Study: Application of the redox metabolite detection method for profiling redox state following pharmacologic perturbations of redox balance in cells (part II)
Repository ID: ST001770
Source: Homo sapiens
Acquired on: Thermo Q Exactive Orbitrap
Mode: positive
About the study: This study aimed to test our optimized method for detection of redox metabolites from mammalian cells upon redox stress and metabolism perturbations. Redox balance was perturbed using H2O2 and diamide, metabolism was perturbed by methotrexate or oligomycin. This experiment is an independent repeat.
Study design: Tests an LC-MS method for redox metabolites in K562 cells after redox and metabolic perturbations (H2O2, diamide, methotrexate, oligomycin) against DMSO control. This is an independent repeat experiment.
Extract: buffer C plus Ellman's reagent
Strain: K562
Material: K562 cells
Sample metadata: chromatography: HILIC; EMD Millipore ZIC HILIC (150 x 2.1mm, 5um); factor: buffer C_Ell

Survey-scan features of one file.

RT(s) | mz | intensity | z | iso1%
440 | 227.079 | 1.7e5 | - | -
440 | 219.174 | 1.4e5 | - | -
440 | 313.175 | 1.3e5 | - | -
440 | 462.145 | 1.3e5 | - | -
440 | 400.243 | 8.6e4 | - | -
442 | 381.179 | 1.6e5 | - | -
442 | 203.223 | 1.6e5 | - | -
442 | 172.120 | 1.5e5 | - | -
442 | 191.164 | 1.4e5 | - | -
442 | 235.169 | 1.0e5 | - | -
442 | 227.048 | 1.0e5 | - | -
442 | 251.185 | 1.0e5 | - | -
442 | 537.165 | 9.7e4 | - | -
442 | 101.107 | 8.7e4 | - | -
442 | 170.083 | 8.6e4 | - | -
442 | 90.091 | 8.0e4 | - | -
444 | 285.057 | 5.8e5 | - | -
444 | 145.099 | 4.9e5 | - | -
444 | 182.089 | 3.6e5 | - | -
444 | 171.090 | 2.7e5 | - | -
444 | 126.102 | 2.2e5 | - | -
444 | 371.150 | 1.8e5 | - | -
444 | 455.170 | 1.6e5 | - | -
444 | 241.079 | 1.3e5 | - | -
444 | 182.070 | 1.3e5 | - | -
444 | 195.074 | 9.8e4 | - | -
444 | 300.201 | 9.7e4 | - | -
444 | 182.015 | 9.2e4 | - | -
444 | 96.068 | 8.8e4 | - | -
444 | 107.049 | 8.0e4 | - | -
444 | 230.095 | 7.8e4 | - | -
444 | 213.094 | 6.1e4 | - | -
446 | 263.076 | 6.8e5 | - | -
446 | 174.085 | 6.6e5 | - | -
446 | 121.065 | 3.7e5 | - | -
446 | 219.097 | 3.5e5 | - | -
446 | 277.089 | 3.5e5 | 1 | 13
446 | 193.094 | 3.1e5 | - | -
446 | 220.037 | 2.7e5 | - | -
446 | 142.096 | 2.7e5 | - | -
446 | 183.078 | 2.7e5 | - | -
446 | 171.074 | 2.4e5 | - | -
446 | 394.940 | 2.1e5 | - | -
446 | 308.133 | 2.0e5 | - | -
446 | 118.065 | 2.0e5 | - | -
446 | 137.060 | 1.8e5 | - | -
446 | 245.065 | 1.8e5 | - | -
446 | 301.031 | 1.7e5 | - | -
446 | 130.067 | 1.6e5 | - | -
446 | 215.063 | 1.6e5 | - | -
446 | 496.145 | 1.5e5 | - | -
446 | 91.054 | 1.4e5 | - | -
446 | 437.132 | 1.2e5 | - | -
446 | 428.274 | 1.2e5 | - | -
446 | 385.219 | 1.1e5 | - | -
446 | 344.133 | 1.1e5 | - | -
446 | 464.373 | 1.1e5 | - | -
446 | 166.086 | 1.1e5 | - | -
446 | 445.164 | 1.0e5 | - | -
446 | 248.076 | 1.0e5 | - | -
446 | 220.118 | 9.9e4 | - | -
446 | 177.113 | 9.6e4 | - | -
446 | 173.081 | 9.2e4 | - | -
446 | 244.165 | 8.8e4 | - | -
446 | 375.042 | 8.3e4 | - | -
446 | 440.942 | 8.1e4 | - | -
446 | 451.302 | 8.0e4 | - | -
446 | 366.115 | 7.1e4 | - | -
446 | 178.059 | 6.2e4 | - | -
448 | 175.058 | 3.9e5 | - | -
448 | 191.105 | 1.9e5 | - | -
448 | 429.100 | 1.5e5 | - | -
448 | 252.048 | 1.5e5 | - | -
448 | 208.169 | 1.2e5 | - | -
448 | 150.076 | 9.5e4 | - | -
448 | 576.409 | 8.9e4 | - | -
448 | 134.081 | 8.8e4 | - | -
448 | 162.076 | 8.4e4 | - | -
448 | 582.272 | 6.9e4 | - | -
448 | 226.025 | 6.5e4 | - | -
448 | 808.580 | 6.4e4 | - | -
448 | 144.987 | 4.7e4 | - | -
451 | 154.134 | 8.5e4 | - | -
451 | 248.026 | 8.1e4 | - | -
451 | 163.075 | 7.0e4 | - | -
451 | 74.060 | 5.4e4 | - | -
451 | 789.616 | 4.6e4 | - | -
453 | 273.107 | 1.3e5 | - | -
453 | 233.046 | 7.8e4 | - | -
453 | 438.037 | 6.9e4 | - | -
453 | 100.076 | 6.4e4 | - | -
453 | 227.102 | 5.7e4 | - | -
453 | 142.948 | 5.0e4 | - | -
455 | 189.087 | 2.3e5 | - | -
455 | 448.363 | 1.1e5 | - | -
455 | 610.182 | 9.1e4 | - | -
455 | 244.129 | 8.2e4 | - | -
455 | 285.200 | 7.2e4 | - | -
455 | 374.062 | 6.2e4 | - | -
455 | 664.459 | 6.0e4 | - | -
455 | 155.106 | 5.9e4 | - | -
455 | 125.036 | 5.4e4 | - | -
455 | 440.267 | 5.4e4 | - | -
457 | 230.113 | 9.9e4 | - | -
457 | 353.120 | 6.7e4 | - | -
457 | 133.061 | 6.7e4 | - | -
457 | 159.149 | 6.5e4 | - | -
457 | 145.170 | 5.0e4 | - | -
459 | 162.104 | 8.2e5 | - | -
459 | 276.143 | 3.3e5 | - | -
459 | 162.102 | 2.3e5 | - | -
459 | 162.057 | 2.0e5 | - | -
459 | 122.096 | 1.8e5 | - | -
459 | 431.383 | 1.6e5 | - | -
459 | 307.064 | 1.5e5 | - | -
459 | 172.152 | 9.8e4 | - | -
459 | 620.434 | 9.5e4 | - | -
459 | 161.092 | 9.1e4 | - | -
459 | 126.055 | 9.1e4 | - | -
459 | 560.469 | 8.9e4 | - | -
459 | 205.086 | 7.9e4 | - | -
459 | 156.029 | 6.7e4 | - | -
459 | 451.006 | 6.7e4 | - | -
459 | 174.127 | 6.6e4 | - | -
459 | 220.133 | 6.3e4 | - | -
459 | 383.217 | 6.0e4 | - | -
459 | 477.151 | 5.9e4 | - | -
462 | 163.109 | 4.9e5 | - | -
462 | 417.208 | 1.7e5 | - | -
462 | 285.081 | 1.1e5 | - | -
462 | 151.096 | 9.8e4 | - | -
462 | 102.091 | 9.5e4 | - | -
462 | 252.095 | 8.4e4 | - | -
462 | 83.060 | 7.4e4 | - | -
462 | 173.055 | 6.5e4 | - | -
464 | 162.119 | 7.0e5 | - | -
464 | 236.014 | 4.6e5 | - | -
464 | 162.122 | 3.9e5 | - | -
464 | 233.063 | 3.8e5 | - | -
464 | 128.953 | 2.0e5 | - | -
464 | 146.111 | 1.8e5 | - | -
464 | 146.123 | 1.2e5 | - | -
464 | 448.007 | 1.2e5 | - | -
464 | 153.041 | 1.0e5 | - | -
464 | 172.133 | 6.5e4 | - | -
464 | 149.117 | 5.6e4 | - | -
466 | 279.101 | 2.0e5 | - | -
466 | 251.000 | 1.4e5 | - | -
466 | 134.081 | 1.1e5 | - | -
466 | 371.112 | 1.1e5 | - | -
466 | 225.098 | 9.5e4 | - | -
466 | 252.997 | 8.3e4 | - | -
466 | 400.243 | 5.7e4 | - | -
468 | 230.186 | 4.8e5 | - | -
468 | 405.569 | 1.8e5 | - | -
468 | 407.110 | 1.2e5 | - | -
468 | 251.075 | 1.1e5 | - | -
468 | 283.000 | 7.6e4 | - | -
468 | 417.061 | 7.0e4 | - | -
468 | 160.097 | 6.7e4 | - | -
468 | 90.091 | 5.4e4 | - | -
468 | 120.055 | 5.2e4 | - | -
470 | 277.089 | 7.2e5 | 1 | 9
470 | 213.063 | 2.5e5 | - | -
470 | 832.113 | 2.2e5 | - | -
470 | 392.192 | 1.3e5 | - | -
470 | 854.095 | 1.1e5 | - | -
470 | 532.084 | 8.5e4 | - | -
470 | 596.215 | 7.6e4 | - | -
470 | 172.152 | 6.7e4 | - | -
470 | 150.058 | 5.4e4 | - | -
470 | 350.326 | 4.7e4 | - | -
472 | 221.113 | 1.3e5 | - | -
472 | 112.076 | 1.2e5 | - | -
472 | 316.187 | 1.2e5 | - | -
472 | 129.066 | 1.1e5 | - | -
472 | 215.035 | 1.1e5 | - | -
472 | 414.140 | 1.0e5 | - | -
472 | 440.205 | 8.8e4 | - | -
472 | 488.177 | 8.3e4 | - | -
472 | 192.086 | 7.1e4 | - | -
472 | 151.112 | 5.6e4 | - | -
472 | 449.038 | 4.6e4 | - | -
475 | 156.102 | 7.5e5 | 1 | 9
475 | 219.026 | 4.7e5 | - | -
475 | 391.101 | 4.1e5 | - | -
475 | 220.070 | 1.7e5 | - | -
475 | 203.043 | 1.4e5 | - | -
475 | 413.083 | 1.4e5 | - | -
475 | 274.187 | 1.3e5 | - | -
475 | 89.034 | 1.2e5 | - | -
475 | 203.062 | 1.1e5 | - | -
475 | 390.104 | 1.1e5 | - | -
475 | 163.060 | 9.3e4 | - | -
475 | 226.025 | 8.9e4 | - | -
475 | 203.139 | 8.5e4 | - | -
475 | 186.076 | 8.3e4 | - | -
475 | 590.123 | 7.8e4 | - | -
475 | 74.097 | 7.2e4 | - | -
475 | 145.170 | 6.2e4 | - | -
